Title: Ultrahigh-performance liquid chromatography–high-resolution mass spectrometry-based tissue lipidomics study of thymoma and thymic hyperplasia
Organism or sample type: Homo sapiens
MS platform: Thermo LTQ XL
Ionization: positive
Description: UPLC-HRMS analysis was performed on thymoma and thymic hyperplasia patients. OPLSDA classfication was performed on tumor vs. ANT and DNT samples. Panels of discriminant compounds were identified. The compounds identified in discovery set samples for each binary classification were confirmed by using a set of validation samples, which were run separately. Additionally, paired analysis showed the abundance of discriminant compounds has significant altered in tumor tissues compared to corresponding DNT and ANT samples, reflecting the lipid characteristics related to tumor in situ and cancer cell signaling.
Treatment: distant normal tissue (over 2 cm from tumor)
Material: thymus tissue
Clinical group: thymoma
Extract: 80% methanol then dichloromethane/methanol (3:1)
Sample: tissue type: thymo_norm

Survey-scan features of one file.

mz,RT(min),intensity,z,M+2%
358.200,0.54,2.7e4,1,-
349.182,0.54,1.6e4,-,-
146.117,0.54,1.5e4,-,-
393.208,0.54,1.3e4,-,-
121.039,0.54,1.2e4,-,-
115.086,0.54,1.2e4,-,-
343.255,0.54,1.1e4,-,-
126.021,0.54,1.0e4,-,-
289.209,0.54,9.9e3,-,-
591.417,0.54,9.8e3,-,-
616.270,0.54,8.4e3,-,-
564.364,0.54,7.8e3,-,-
314.099,0.54,7.1e3,-,-
439.153,0.54,6.4e3,-,-
380.145,0.54,6.2e3,-,-
342.130,0.54,5.6e3,-,-
541.260,0.54,5.5e3,-,-
160.133,0.54,5.5e3,-,-
294.938,0.54,5.5e3,-,-
155.154,0.54,5.3e3,-,-
356.146,0.54,5.1e3,-,-
292.180,0.55,5.5e4,1,-
261.131,0.55,5.2e4,-,-
306.263,0.55,5.2e4,-,-
305.157,0.55,4.3e4,-,-
598.259,0.55,3.8e4,1,-
199.990,0.55,3.0e4,-,-
217.104,0.55,2.5e4,-,-
528.291,0.55,2.2e4,1,-
370.161,0.55,1.9e4,-,-
439.189,0.55,1.9e4,-,-
122.081,0.55,1.8e4,-,-
541.211,0.55,1.7e4,-,-
147.076,0.55,1.6e4,-,-
186.148,0.55,1.5e4,-,-
182.081,0.55,1.5e4,-,-
239.149,0.55,1.4e4,-,-
568.284,0.55,1.2e4,-,-
217.191,0.55,1.2e4,-,-
365.156,0.55,1.1e4,-,-
